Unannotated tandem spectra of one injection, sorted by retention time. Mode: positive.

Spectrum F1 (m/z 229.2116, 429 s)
m/e         I(rel) (%)
83.087      6
85.100      18
89.056      13
89.082      4
95.082      5
97.062      5
97.095      6
98.102      4
103.077     11
108.088     3
109.098     5
111.084     9
111.123     5
115.047     5
117.089     11
118.096     4
120.912     4
121.104     5
131.111     5
132.106     4
135.111     5
145.926     10
149.136     5
153.126     4
155.103     4
159.135     5
173.149     4
178.128     5
187.169     6
191.175     6
208.138     5
209.196     6
210.135     6
210.190     4
218.112     7
229.215     100

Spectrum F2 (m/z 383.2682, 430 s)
m/e         I(rel) (%)
93.082      36
95.083      43
100.077     52
107.068     39
120.086     38
136.121     37
145.042     33
149.058     45
149.129     44
163.152     36
175.155     37
206.261     49
211.201     30
217.058     33
251.125     33
273.036     39
275.207     40
289.289     36
304.292     48
322.320     39
323.253     37
325.210     34
329.141     32
331.098     36
338.201     36
338.328     100
339.353     42
360.151     39
365.158     41
365.797     40
366.371     35
378.180     31
381.077     34
381.196     42
381.263     32
381.292     97

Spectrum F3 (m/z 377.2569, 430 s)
m/e         I(rel) (%)
89.065      60
95.091      81
167.108     67
178.115     81
179.014     86
241.115     63
251.115     90
255.216     77
299.234     90
309.169     70
311.255     100
311.282     87
314.225     83
324.131     56
324.206     74
329.213     91
331.159     70
332.283     34
336.307     47
339.197     59
357.279     53
371.775     69
374.762     63
375.225     41
375.252     83
375.295     77
375.726     33
375.753     27

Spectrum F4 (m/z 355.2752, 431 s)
m/e         I(rel) (%)
95.087      7
97.101      8
99.066      6
107.086     12
109.097     12
113.077     7
118.083     6
133.097     6
135.113     6
137.129     8
147.125     7
152.146     6
158.132     6
163.144     6
163.177     8
165.162     8
177.163     6
181.159     6
205.208     6
206.121     7
217.193     9
234.029     6
245.224     20
251.238     6
251.273     6
257.188     7
263.234     26
286.163     6
303.186     6
327.076     6
334.168     6
336.297     8
337.199     6
337.273     13
353.261     15
355.280     100

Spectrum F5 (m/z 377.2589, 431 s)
m/e         I(rel) (%)
107.056     7
133.089     8
195.117     8
196.133     7
203.061     7
207.105     7
216.071     8
243.945     8
255.222     10
256.231     9
263.220     7
264.099     8
273.181     7
285.023     6
287.050     7
288.204     7
291.185     6
292.164     6
295.199     6
311.251     7
317.167     7
329.289     5
333.263     7
334.223     11
336.680     11
347.283     8
353.153     5
355.746     9
372.885     5
374.019     4
375.183     6
375.250     7
375.290     10
375.371     8
375.749     10
377.264     100

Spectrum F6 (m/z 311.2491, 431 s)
m/e         I(rel) (%)
93.066      56
95.080      70
109.104     81
135.044     60
162.971     80
191.181     84
195.170     63
199.068     76
211.203     60
217.190     90
230.212     77
247.173     60
247.229     64
269.247     81
275.280     46
277.699     100
285.168     33
292.235     63
293.305     61
295.295     73
303.193     86
305.178     99
307.181     61
309.200     63
309.729     41

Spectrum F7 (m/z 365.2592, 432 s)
m/e         I(rel) (%)
151.053     92
152.102     64
159.965     100
219.112     71
256.053     30
257.220     76
271.798     94
292.195     58
303.180     97
306.167     95
306.251     55
319.159     55
323.290     53
325.211     47
326.004     27
344.171     73
362.024     44
362.372     36
363.240     55

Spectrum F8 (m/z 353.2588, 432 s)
m/e         I(rel) (%)
99.060      46
101.039     43
112.028     54
140.010     44
141.051     32
142.157     44
152.089     52
164.158     67
179.129     34
181.086     45
183.139     34
194.134     97
216.932     33
222.149     52
223.048     61
237.173     51
245.228     96
246.217     39
248.976     32
263.230     100
267.159     47
276.775     43
282.279     45
302.245     54
311.181     46
311.248     40
313.284     43
323.197     55
327.217     40
331.247     59
331.297     41
332.297     47
334.249     61
335.283     50
349.394     34
351.343     72

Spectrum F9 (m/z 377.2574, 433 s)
m/e         I(rel) (%)
85.100      91
89.054      91
100.083     40
119.087     91
123.117     74
133.087     100
153.137     57
181.116     66
191.000     63
227.247     77
236.052     61
237.142     56
251.112     43
283.132     97
295.190     40
306.233     89
307.157     63
311.234     74
315.214     70
317.164     76
319.266     56
328.243     49
329.221     73
329.275     60
330.208     43
333.213     51
334.216     63
335.163     57
349.226     69
351.245     74
353.861     39
356.262     90
356.746     84
361.282     64
375.269     80
375.326     46

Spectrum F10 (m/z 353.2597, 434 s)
m/e         I(rel) (%)
82.004      41
95.086      50
97.109      60
100.067     44
109.100     90
125.132     56
128.113     54
129.011     46
142.951     34
159.115     62
181.081     54
197.113     63
217.117     53
219.204     45
223.125     57
263.235     100
275.254     47
282.268     34
285.165     36
293.264     53
298.340     35
301.162     60
303.179     74
303.307     32
306.118     31
311.282     48
317.214     56
322.739     59
331.309     48
332.309     34
349.319     61
350.302     35
351.166     34
351.259     39
351.284     50
351.342     60

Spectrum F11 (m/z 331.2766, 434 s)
m/e         I(rel) (%)
83.084      17
85.099      8
95.082      10
96.092      11
97.075      10
103.072     7
109.101     26
110.104     25
111.113     9
112.901     8
113.136     13
115.079     11
123.114     12
125.130     14
127.149     8
137.131     19
165.189     13
173.151     14
221.219     10
237.222     10
239.235     66
240.237     21
252.274     6
254.863     10
257.243     11
277.093     7
289.154     10
290.159     13
303.193     9
308.725     12
312.745     17
313.271     100
314.116     6
314.276     18
315.278     13
331.275     9

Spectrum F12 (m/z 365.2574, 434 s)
m/e         I(rel) (%)
124.133     68
150.088     86
158.960     82
169.124     79
171.000     85
181.046     24
201.030     58
224.134     79
235.918     75
255.204     46
257.211     49
273.138     82
273.256     68
279.170     57
285.134     44
288.245     33
292.256     51
294.759     100
297.200     50
303.068     33
303.150     60
305.175     58
307.031     47
315.062     81
324.188     100
325.078     24
331.170     39
333.692     81
349.185     14
354.823     42
361.668     26
363.238     60
363.316     47

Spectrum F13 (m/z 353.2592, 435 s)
m/e         I(rel) (%)
97.062      40
99.056      67
109.104     70
111.060     54
163.144     39
165.053     65
169.110     65
195.100     49
226.946     42
239.073     46
239.243     75
245.221     82
246.738     23
247.248     34
255.095     49
263.230     100
282.144     53
285.171     45
289.218     37
293.185     60
300.161     43
311.289     28
313.210     51
313.294     63
329.285     59
331.302     65
332.304     43
338.340     33
344.237     57
351.217     54
351.247     59
351.290     82
351.333     51

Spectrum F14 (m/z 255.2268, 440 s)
m/e         I(rel) (%)
81.071      23
83.086      18
85.060      17
85.096      15
97.065      16
97.101      16
103.076     14
107.089     14
109.103     15
111.079     28
115.073     38
121.096     29
128.149     14
130.999     14
135.117     33
139.111     28
145.095     14
149.131     15
149.158     18
155.128     16
155.183     14
158.982     15
163.145     15
167.142     14
171.139     19
177.161     47
185.161     17
195.171     17
208.043     18
210.000     14
219.209     40
220.224     30
234.124     15
236.132     19
237.219     100
238.232     38

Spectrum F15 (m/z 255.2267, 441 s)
m/e         I(rel) (%)
83.084      14
85.065      12
95.089      17
97.061      16
97.102      29
99.113      16
107.085     15
109.104     32
111.082     14
111.114     18
112.118     16
115.072     13
121.100     15
123.113     19
125.096     18
129.091     12
135.116     25
139.111     30
141.125     15
143.108     19
149.133     25
151.145     19
153.129     17
153.161     19
157.122     15
158.122     12
163.150     37
167.141     30
177.165     24
181.161     15
185.152     18
199.170     18
219.211     96
220.215     13
237.221     100
238.225     24

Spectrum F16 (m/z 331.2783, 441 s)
m/e         I(rel) (%)
83.085      11
85.100      10
95.084      10
96.090      11
97.106      13
99.080      10
109.100     10
110.113     15
113.126     11
121.083     9
123.116     20
125.136     14
137.129     21
151.151     9
165.163     11
195.143     9
203.096     13
213.080     18
221.230     8
233.093     8
239.236     100
239.271     22
240.239     20
241.242     13
242.800     8
255.128     10
271.169     10
276.263     9
289.152     10
289.184     14
290.161     8
313.272     99
314.277     19
315.281     11
319.203     11
331.276     10

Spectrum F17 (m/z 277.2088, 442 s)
m/e         I(rel) (%)
81.080      73
123.115     58
153.093     48
179.188     100
190.003     30
209.153     45
213.080     62
219.198     77
232.094     47
238.856     57
247.120     70
274.169     58

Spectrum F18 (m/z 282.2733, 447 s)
m/e         I(rel) (%)
83.083      22
85.100      30
86.094      25
95.087      24
97.103      48
106.928     33
108.097     23
109.098     36
111.082     57
111.119     28
123.115     27
125.133     25
128.105     28
129.091     13
129.110     18
142.120     21
147.119     21
153.126     23
163.142     38
167.145     32
181.157     26
183.172     32
198.191     24
205.183     19
205.203     20
212.198     22
213.209     28
219.202     22
226.217     24
237.214     20
243.229     47
245.232     24
247.242     43
248.252     24
265.256     100
269.073     20

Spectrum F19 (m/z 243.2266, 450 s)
m/e         I(rel) (%)
79.085      5
83.047      7
85.097      4
89.060      20
99.985      4
107.082     4
107.966     6
111.077     5
111.115     6
117.095     7
131.112     13
132.106     5
135.114     8
145.122     5
149.134     5
150.010     7
150.137     6
153.124     7
159.132     4
163.103     7
163.144     6
173.149     5
174.156     7
185.156     4
193.995     5
203.157     4
207.211     5
221.156     6
223.208     7
224.137     6
240.130     4
243.229     100

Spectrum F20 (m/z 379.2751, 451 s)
m/e         I(rel) (%)
116.987     4
156.978     5
226.950     4
250.085     4
275.198     4
281.169     4
294.264     4
297.234     4
336.326     4
337.203     2
338.252     4
340.166     3
348.338     3
353.030     4
353.191     2
356.126     3
356.208     5
357.170     2
357.238     4
358.187     5
358.232     5
376.203     5
377.288     7
379.280     100

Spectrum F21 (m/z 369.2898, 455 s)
m/e         I(rel) (%)
147.066     14
181.133     35
203.928     22
222.143     14
223.094     27
227.059     23
268.257     23
281.184     28
287.193     24
299.181     24
299.204     46
301.070     20
313.208     21
323.255     24
326.175     18
345.211     19
350.307     12
359.285     31
364.924     15
367.247     24
367.282     100
367.407     17

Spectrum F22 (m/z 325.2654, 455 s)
m/e         I(rel) (%)
83.083      83
131.082     82
169.130     72
204.187     73
223.210     88
249.253     88
261.220     83
268.166     100
281.137     75
287.193     75
317.219     65
322.229     47
323.130     55
323.155     53

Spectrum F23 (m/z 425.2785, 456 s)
m/e         I(rel) (%)
85.061      48
89.061      99
117.080     45
150.127     58
174.072     57
188.101     84
211.051     59
215.019     60
225.194     58
235.078     52
310.199     84
313.214     52
345.258     56
365.235     48
368.349     65
383.284     58
385.160     51
385.297     51
393.221     50
395.232     69
396.202     64
403.769     58
405.338     47
423.144     60
423.309     100
423.349     52

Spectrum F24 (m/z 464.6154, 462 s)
m/e         I(rel) (%)
82.944      82
85.100      97
133.081     100
139.033     95
144.076     97
155.101     100
181.095     82
187.100     89
188.103     89
189.107     88
209.081     79
210.121     91
260.242     94
318.126     68
344.242     67
365.254     80
408.325     95
422.329     67
437.457     74
449.346     80
462.962     98

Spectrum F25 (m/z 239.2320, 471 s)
m/e         I(rel) (%)
81.091      33
82.072      30
83.087      23
85.100      63
95.084      100
97.101      20
97.117      26
99.114      25
109.100     91
110.102     38
113.136     20
114.155     32
115.967     23
123.112     34
123.128     26
123.973     7
125.095     19
131.095     5
137.131     30
151.143     14
155.183     21
158.985     33
169.201     29
220.798     14
221.226     31
239.235     80

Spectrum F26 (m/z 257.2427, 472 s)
m/e         I(rel) (%)
81.069      39
85.100      53
89.058      88
97.101      40
103.076     52
109.102     43
111.082     32
115.075     41
117.091     38
133.025     20
135.113     33
140.121     42
145.119     31
149.134     47
154.168     43
159.135     48
173.157     63
177.163     25
196.217     33
201.182     100
205.174     54
215.209     32
215.886     40
219.204     83
239.151     34
242.096     46

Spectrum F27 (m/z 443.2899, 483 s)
m/e         I(rel) (%)
83.086      30
89.063      33
90.981      26
97.097      22
113.062     24
133.087     32
155.096     35
159.112     24
177.125     33
177.157     26
187.064     46
199.121     30
226.952     24
230.105     24
239.242     28
243.127     21
256.993     28
295.305     22
302.212     25
318.689     27
374.249     23
408.777     29
422.230     27
435.206     23
439.493     24
440.779     32
441.313     100
441.370     31

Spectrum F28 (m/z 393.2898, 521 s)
m/e         I(rel) (%)
113.151     15
149.054     100
150.060     13
167.042     6
167.076     40
255.263     12
280.224     6
281.228     14
346.311     17
346.388     12
346.818     15
389.055     13
389.255     3
391.178     5
391.297     13
391.383     14
391.777     11

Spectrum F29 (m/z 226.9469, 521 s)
m/e         I(rel) (%)
90.997      100
143.993     20
158.998     63
162.002     10
177.011     17
185.026     13
206.230     13

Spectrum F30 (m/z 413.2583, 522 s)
m/e         I(rel) (%)
107.968     16
109.096     16
112.084     10
125.137     13
129.997     9
135.108     10
150.122     2
151.092     13
184.185     13
184.939     11
216.917     4
227.178     10
257.990     9
264.238     8
264.261     6
276.880     14
301.141     23
302.130     8
319.262     3
323.320     12
344.880     11
347.888     4
349.345     9
355.292     9
366.361     12
366.368     12
371.322     6
377.325     10
377.430     2
378.339     7
410.369     4
411.348     21
411.397     7
413.264     100

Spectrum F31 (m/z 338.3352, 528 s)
m/e         I(rel) (%)
84.053      5
86.057      5
97.099      10
100.077     6
107.090     5
110.104     5
111.083     10
111.116     11
114.093     6
121.103     12
125.140     7
128.104     9
135.115     6
136.114     6
137.131     4
142.121     5
150.128     10
175.158     6
184.182     7
191.175     6
192.185     5
198.203     6
205.197     6
206.198     6
212.199     5
213.201     6
226.946     5
237.227     5
254.247     8
261.252     6
266.254     5
291.884     6
303.301     11
321.310     14
322.314     17
338.339     100

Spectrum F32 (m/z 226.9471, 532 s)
m/e         I(rel) (%)
90.975      100
91.084      4
109.100     8
144.000     8
158.963     92
159.965     7
163.972     7
179.980     7
184.983     9

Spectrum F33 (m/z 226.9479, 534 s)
m/e         I(rel) (%)
90.875      10
90.975      100
91.981      11
97.099      11
111.119     10
127.115     10
139.145     9
145.955     10
158.961     67
160.968     8
161.969     10
172.168     7
185.102     19
186.048     8
209.181     9

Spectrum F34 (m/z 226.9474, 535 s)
m/e         I(rel) (%)
90.976      96
91.002      5
92.128      18
112.116     18
113.100     14
139.989     8
158.963     100
160.067     8
163.964     15
184.923     14
184.981     15
186.920     13
203.998     13
226.950     22

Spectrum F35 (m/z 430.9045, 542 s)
m/e         I(rel) (%)
90.978      27
133.097     10
156.986     7
158.964     34
160.199     6
163.106     5
171.107     9
177.110     7
191.184     6
217.193     10
226.881     4
226.952     100
227.958     16
228.759     3
228.957     6
242.099     5
257.182     10
294.943     8
311.290     4
313.298     8
329.276     5
343.120     7
353.333     6
362.934     5
398.257     8
411.361     8
413.229     3
421.303     5
427.523     4
428.932     10
429.088     6
429.253     6
429.314     22
429.371     19

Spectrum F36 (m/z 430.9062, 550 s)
m/e         I(rel) (%)
90.979      19
148.108     14
158.964     48
159.095     8
164.145     10
179.001     10
226.950     100
227.946     14
228.921     3
228.963     18
230.172     5
294.942     15
295.956     13
298.842     10
311.300     13
313.298     19
362.916     15
385.371     13
429.312     18
430.904     14

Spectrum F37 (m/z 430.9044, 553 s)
m/e         I(rel) (%)
90.976      31
92.010      18
158.965     72
159.964     31
160.032     19
160.968     12
167.005     16
201.134     16
211.213     6
218.153     5
224.874     20
226.951     100
227.945     19
294.926     16
295.764     5
295.959     4
313.298     12
362.240     14
362.372     15
362.925     38
363.271     6
389.205     5
412.323     7
413.375     9
429.310     26
429.377     10

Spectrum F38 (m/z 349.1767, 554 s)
m/e         I(rel) (%)
137.127     30
142.152     100
286.788     11
307.245     79
308.257     74
312.095     47
321.315     74
322.307     79
347.173     70

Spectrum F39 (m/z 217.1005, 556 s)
m/e         I(rel) (%)
80.949      19
82.944      7
90.974      7
175.117     5
189.165     5
190.819     7
217.104     100

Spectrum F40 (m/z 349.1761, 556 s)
m/e         I(rel) (%)
95.084      58
95.926      16
109.100     72
111.116     80
125.129     58
142.124     64
164.140     86
195.984     52
228.284     80
249.228     91
277.137     97
280.260     31
294.279     73
303.299     50
307.252     83
324.265     100
346.081     45
347.170     95
347.218     67
347.322     70

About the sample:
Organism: Homo sapiens
Acquired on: maXis
Study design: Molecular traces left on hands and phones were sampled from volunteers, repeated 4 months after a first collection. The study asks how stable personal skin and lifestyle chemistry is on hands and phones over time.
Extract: ethanol-water (1:1)
Material: hand skin swab
Method: maXis Impact, ESI positive
Time: 4 months after first collection (Time2)
Dataset: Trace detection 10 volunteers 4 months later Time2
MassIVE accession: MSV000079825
